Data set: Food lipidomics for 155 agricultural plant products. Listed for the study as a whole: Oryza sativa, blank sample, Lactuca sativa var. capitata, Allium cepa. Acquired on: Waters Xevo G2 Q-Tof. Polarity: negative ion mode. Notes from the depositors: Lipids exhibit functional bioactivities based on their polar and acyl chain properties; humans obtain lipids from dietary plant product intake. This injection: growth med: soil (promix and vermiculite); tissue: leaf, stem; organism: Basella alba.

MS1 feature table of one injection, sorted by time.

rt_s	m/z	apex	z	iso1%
426	938.552	2.2e2	-	-
426	915.731	6.1e2	-	-
426	932.719	3.5e2	-	-
426	697.480	2.6e2	-	-
427	794.621	7.5e2	-	-
427	1028.760	7.2e2	-	-
427	1055.789	3.9e2	-	-
427	916.690	2.8e2	-	-
427	871.637	2.7e2	-	-
427	884.692	2.3e2	-	-
427	157.053	2.1e2	-	-
427	693.456	5.8e2	-	-
427	872.646	5.1e2	-	-
427	1038.796	6.8e2	1	48
427	322.715	4.2e2	-	-
428	571.480	2.4e2	-	-
428	962.736	2.3e2	-	-
428	937.546	2.2e2	-	-
428	795.627	5.6e2	-	-
428	144.884	3.6e2	-	-
428	917.701	2.8e2	-	-
428	221.844	2.8e2	-	-
428	934.703	2.7e2	-	-
429	942.718	6.2e2	-	-
429	1064.829	4.0e2	-	-
429	939.552	2.2e2	-	-
429	1449.974	7.0e2	-	-
429	935.707	3.2e2	-	-
429	956.733	4.9e2	-	-
429	1037.797	4.8e2	-	-
429	985.745	4.6e2	-	-
429	134.037	3.0e2	-	-
430	957.728	6.6e2	-	-
430	958.719	4.1e2	-	-
430	916.714	6.2e2	-	-
430	299.200	5.9e2	-	-
430	870.625	4.5e2	-	-
430	691.427	3.1e2	-	-
430	918.704	2.2e2	-	-
430	984.735	7.6e2	-	-
430	1450.974	3.6e2	-	-
430	139.053	2.8e2	-	-
430	137.010	2.6e2	-	-
431	794.632	4.5e2	-	-
431	1080.802	4.1e2	-	-
431	943.715	2.6e2	-	-
431	694.458	3.4e2	-	-
431	187.941	2.5e2	-	-
431	1157.831	2.3e2	-	-
431	672.486	3.5e2	-	-
431	959.716	5.1e2	-	-
431	946.721	3.6e2	-	-
431	144.881	3.4e2	-	-
431	101.937	2.2e2	-	-
432	219.841	2.9e2	-	-
432	110.036	2.3e2	-	-
432	691.435	5.4e2	-	-
432	136.048	3.3e2	-	-
432	127.052	2.7e2	-	-
432	148.049	2.2e2	-	-
432	180.841	7.1e2	-	-
432	942.729	5.9e2	1	47
432	693.444	4.2e2	-	-
432	142.882	2.8e2	-	-
432	756.444	2.3e2	-	-
432	961.726	5.6e2	-	-
432	1445.942	4.2e2	-	-
432	899.666	2.1e2	-	-
433	956.739	4.1e2	-	-
433	696.466	2.9e2	-	-
433	322.720	2.8e2	-	-
433	199.805	5.6e2	-	-
433	732.449	2.6e2	-	-
433	932.711	2.4e2	-	-
433	324.716	3.3e2	-	-
433	958.731	3.0e2	-	-
433	941.740	3.0e2	-	-
433	972.731	2.2e2	-	-
434	871.624	4.2e2	-	-
434	106.042	4.1e2	-	-
434	942.744	3.1e2	-	-
434	955.763	3.4e2	-	-
434	900.683	3.0e2	-	-
434	872.641	6.1e2	-	-
434	670.453	5.4e2	-	-
434	134.039	2.1e2	-	-
435	937.538	4.4e2	-	-
435	219.850	3.6e2	-	-
435	1423.972	2.9e2	-	-
435	943.744	3.2e2	-	-
435	1090.834	3.2e2	-	-
435	144.880	2.9e2	-	-
435	159.980	2.4e2	-	-
436	571.482	2.5e2	-	-
436	672.480	3.2e2	-	-
437	1089.826	4.6e2	-	-
437	1446.956	4.0e2	-	-
437	1448.969	7.7e2	-	-
437	945.738	6.7e2	-	-
437	942.728	4.5e2	1	47
437	934.697	3.3e2	-	-
437	101.932	2.4e2	-	-
438	941.750	3.4e2	-	-
438	144.883	3.2e2	-	-
438	691.425	2.9e2	-	-
438	694.440	2.6e2	-	-
438	123.057	2.6e2	-	-
438	914.683	2.5e2	-	-
438	1087.842	2.7e2	-	-
438	127.052	2.6e2	-	-
438	1090.823	2.5e2	-	-
438	697.479	4.3e2	-	-
438	696.483	3.9e2	-	-
438	124.051	3.1e2	-	-
438	134.031	2.4e2	-	-
438	699.495	2.4e2	-	-
438	142.883	2.7e2	-	-
438	886.711	2.7e2	-	-
439	1445.955	2.4e2	-	-
439	961.742	3.0e2	-	-
439	187.942	2.8e2	-	-
439	754.425	2.3e2	-	-
439	299.201	3.7e2	-	-
439	692.445	2.5e2	-	-
439	137.033	2.4e2	-	-
440	1446.969	2.9e2	-	-
440	1471.957	2.3e2	-	-
440	1451.992	4.0e2	-	-
440	956.740	2.8e2	-	-
440	828.582	2.3e2	-	-
440	934.715	2.5e2	-	-
440	945.738	7.0e2	-	-
440	885.713	5.6e2	-	-
440	942.724	4.7e2	-	-
441	299.204	4.8e2	-	-
441	938.542	3.9e2	-	-
441	219.845	3.7e2	-	-
441	123.058	2.3e2	-	-
441	870.627	5.1e2	-	-
441	961.726	4.9e2	1	61
441	1057.787	4.7e2	-	-
441	885.702	4.4e2	-	-
441	134.035	3.2e2	-	-
442	697.481	3.0e2	-	-
442	723.471	2.7e2	-	-
442	972.752	2.6e2	-	-
442	691.439	3.1e2	-	-
442	935.707	2.2e2	-	-
442	956.762	2.2e2	-	-
443	1040.810	6.9e2	-	-
443	508.519	5.1e2	-	-
443	872.631	2.3e2	-	-
443	219.850	3.9e2	-	-
443	106.041	2.7e2	-	-
443	299.201	7.1e2	1	22
443	937.546	5.0e2	-	-
443	699.496	2.3e2	-	-
444	1029.773	4.4e2	-	-
444	696.469	3.1e2	-	-
444	988.732	2.3e2	-	-
444	1445.942	2.9e2	-	-
444	1056.792	2.3e2	-	-
445	508.523	3.9e2	-	-
445	320.717	2.6e2	-	-
445	697.479	4.1e2	-	-
445	1057.806	2.9e2	-	-
445	885.712	2.6e2	-	-
445	871.623	2.5e2	-	-
445	929.735	3.3e2	-	-
446	986.761	5.5e2	1	80
446	1424.962	4.4e2	1	34
446	142.881	2.5e2	-	-
446	1451.998	5.5e2	-	-
446	201.801	3.9e2	-	-
446	195.813	7.6e2	-	-
446	670.455	7.6e2	-	-
446	987.741	4.8e2	-	-
446	942.743	4.8e2	-	-
446	694.456	4.0e2	-	-
447	961.732	6.6e2	-	-
447	732.448	2.2e2	-	-
447	929.741	4.6e2	-	-
447	754.430	4.0e2	-	-
447	672.476	3.9e2	-	-
447	947.725	2.4e2	-	-
447	1181.918	2.3e2	1	100
447	898.650	2.1e2	-	-
448	960.741	5.4e2	-	-
448	870.628	4.2e2	-	-
448	1446.950	3.9e2	-	-
448	133.047	3.0e2	-	-
448	199.806	5.0e2	-	-
448	910.728	3.3e2	-	-
448	1066.827	6.7e2	-	-
448	955.758	3.7e2	-	-
448	121.039	6.6e2	-	-
448	961.724	5.8e2	-	-
448	1447.978	5.1e2	-	-
448	221.840	2.7e2	-	-
449	148.047	3.6e2	-	-
449	299.205	5.6e2	-	-
449	959.728	5.2e2	-	-
449	962.717	2.6e2	-	-
449	756.453	2.4e2	-	-
449	942.720	2.3e2	-	-
450	955.770	5.4e2	-	-
450	945.730	4.8e2	-	-
450	1448.983	4.4e2	-	-
450	134.037	2.4e2	-	-
450	695.466	7.3e2	-	-
450	320.718	3.9e2	-	-
450	142.882	3.5e2	-	-
450	696.480	2.9e2	-	-
450	692.438	2.7e2	-	-
450	769.407	2.5e2	-	-
450	958.753	3.9e2	-	-
450	1453.013	2.9e2	-	-
451	691.440	5.2e2	-	-
451	1091.837	2.9e2	-	-
451	972.760	4.3e2	-	-
451	732.440	3.2e2	-	-
451	101.934	2.4e2	-	-
451	955.762	5.7e2	1	78
451	1092.844	4.2e2	-	-
451	219.846	2.1e2	-	-
452	159.976	2.6e2	-	-
452	960.739	4.6e2	-	-
452	937.535	7.2e2	-	-
452	1447.953	4.5e2	-	-
452	870.624	4.2e2	-	-
452	123.060	2.7e2	-	-
452	870.613	2.8e2	-	-
453	952.526	2.8e2	-	-
453	934.717	2.8e2	-	-
453	697.483	4.0e2	-	-
453	124.050	2.8e2	-	-
453	691.429	5.9e2	-	-
453	696.463	2.8e2	-	-
453	898.654	2.3e2	-	-
454	199.802	4.3e2	-	-
454	958.763	2.7e2	-	-
454	199.806	4.6e2	-	-
454	972.761	3.1e2	-	-
454	1445.957	2.1e2	-	-
455	1449.007	2.8e2	-	-
455	320.713	4.6e2	-	-
455	144.883	3.9e2	-	-
455	146.968	3.3e2	-	-
455	694.459	2.7e2	-	-
456	1451.980	5.4e2	-	-
456	322.718	4.5e2	-	-
456	872.639	3.2e2	-	-
456	699.505	2.9e2	-	-
457	692.444	3.4e2	-	-
457	219.844	4.0e2	-	-
457	898.653	2.9e2	-	-
457	1423.964	2.4e2	-	-
457	944.749	5.4e2	1	82
457	1089.874	3.8e2	-	-
457	107.024	2.2e2	-	-
457	695.474	6.4e2	-	-
457	299.203	6.3e2	-	-
457	123.056	4.7e2	-	-
457	995.788	3.5e2	-	-
458	870.626	4.8e2	1	70
458	938.525	2.6e2	-	-
458	1401.046	2.2e2	-	-
458	691.439	5.7e2	-	-
458	521.528	3.0e2	1	46
458	969.775	6.1e2	-	-
458	898.668	3.1e2	-	-
459	1452.000	6.8e2	1	95
459	144.881	4.6e2	-	-
459	670.455	7.2e2	-	-
459	695.461	6.5e2	-	-
459	972.761	5.5e2	-	-
459	1116.893	3.7e2	-	-
459	983.775	2.4e2	-	-
459	962.733	2.2e2	-	-
459	1451.004	2.9e2	-	-
459	900.668	2.4e2	-	-
459	162.842	2.2e2	-	-
460	961.737	2.2e2	-	-
460	694.453	4.5e2	-	-
460	1115.864	3.5e2	-	-
460	133.041	2.1e2	-	-
460	109.039	6.3e2	-	-
460	219.849	2.8e2	-	-
460	974.767	2.6e2	-	-
460	972.778	7.6e2	-	-
460	725.496	3.4e2	-	-
460	975.771	2.8e2	-	-
461	693.444	6.7e2	-	-
461	130.041	3.1e2	-	-
461	804.577	2.6e2	-	-
461	1452.983	2.5e2	-	-
461	697.478	5.4e2	-	-
461	1449.966	4.2e2	-	-
461	871.626	2.1e2	-	-
461	299.201	7.1e2	-	-
461	696.469	4.9e2	-	-
461	987.756	3.3e2	-	-
461	142.884	3.2e2	-	-
461	159.974	2.4e2	-	-
461	872.629	2.2e2	-	-
462	320.720	3.6e2	-	-
462	937.534	5.1e2	-	-
462	136.052	3.9e2	-	-
462	101.933	2.7e2	-	-
462	221.847	2.2e2	-	-
462	322.715	3.8e2	-	-
462	939.544	2.2e2	-	-
463	696.458	2.8e2	-	-
463	961.740	2.6e2	-	-
463	1453.015	2.3e2	-	-
463	986.769	3.0e2	-	-
463	695.464	5.3e2	-	-
463	692.444	2.5e2	-	-
464	962.745	4.3e2	-	-
464	938.535	3.2e2	-	-
464	121.041	2.6e2	-	-
464	758.470	2.2e2	-	-
464	989.760	2.3e2	-	-
464	101.937	2.2e2	-	-
464	972.768	7.0e2	-	-
464	960.740	4.6e2	-	-
464	257.822	2.6e2	-	-
464	226.898	2.3e2	-	-
464	695.474	7.0e2	1	23
465	1452.994	2.9e2	-	-
465	1448.000	2.2e2	-	-
465	199.807	4.7e2	-	-
465	697.491	3.0e2	-	-
465	138.021	2.3e2	-	-
465	694.443	2.2e2	-	-
466	1067.851	2.7e2	1	92
466	870.623	4.0e2	-	-
466	942.720	3.7e2	-	-
466	162.843	2.4e2	-	-
466	123.055	2.7e2	-	-
466	898.655	2.2e2	-	-
466	970.785	7.6e2	-	-
466	1209.945	4.1e2	-	-
466	959.757	2.4e2	-	-
466	146.040	2.1e2	-	-
467	697.479	2.9e2	-	-
467	219.849	3.1e2	-	-
467	732.458	2.7e2	-	-
467	692.436	2.4e2	-	-
467	221.843	2.3e2	-	-
467	318.721	2.3e2	-	-
467	122.035	4.7e2	-	-
467	937.510	3.2e2	-	-
467	944.730	3.6e2	-	-
467	1210.953	3.4e2	-	-
467	1449.968	3.2e2	-	-
468	101.933	2.5e2	-	-
468	320.715	4.1e2	-	-
468	696.480	3.3e2	-	-
468	136.051	2.2e2	-	-
469	939.518	2.5e2	-	-
469	485.280	2.3e2	-	-
469	1141.887	6.0e2	1	74
469	694.462	3.4e2	-	-
469	142.878	3.0e2	-	-
469	670.455	4.6e2	-	-
469	985.801	3.1e2	-	-
470	970.761	7.1e2	-	-
470	962.753	2.6e2	-	-
470	173.119	2.1e2	-	-
470	695.461	4.5e2	1	55
470	159.973	2.8e2	-	-
470	989.763	2.4e2	-	-
470	672.479	2.2e2	-	-
470	219.847	4.8e2	-	-
470	947.746	2.6e2	-	-
471	975.769	2.9e2	-	-
471	732.456	2.2e2	-	-
471	939.537	2.2e2	-	-
471	693.462	4.1e2	1	53
471	144.881	3.6e2	-	-
471	962.733	3.2e2	-	-
472	695.472	7.3e2	-	-
472	957.778	5.5e2	1	83
472	221.843	2.6e2	-	-
473	199.804	4.6e2	-	-
473	960.758	3.4e2	-	-
474	951.529	2.6e2	-	-
475	672.468	4.2e2	-	-
475	751.635	2.8e2	-	-
475	187.946	2.7e2	-	-
475	133.043	2.1e2	-	-
475	957.773	3.4e2	-	-
476	195.809	6.8e2	-	-
476	195.812	6.8e2	-	-
476	732.436	3.5e2	-	-
476	137.034	3.4e2	-	-
476	148.054	2.2e2	-	-
477	670.441	5.9e2	-	-
477	159.976	4.0e2	-	-
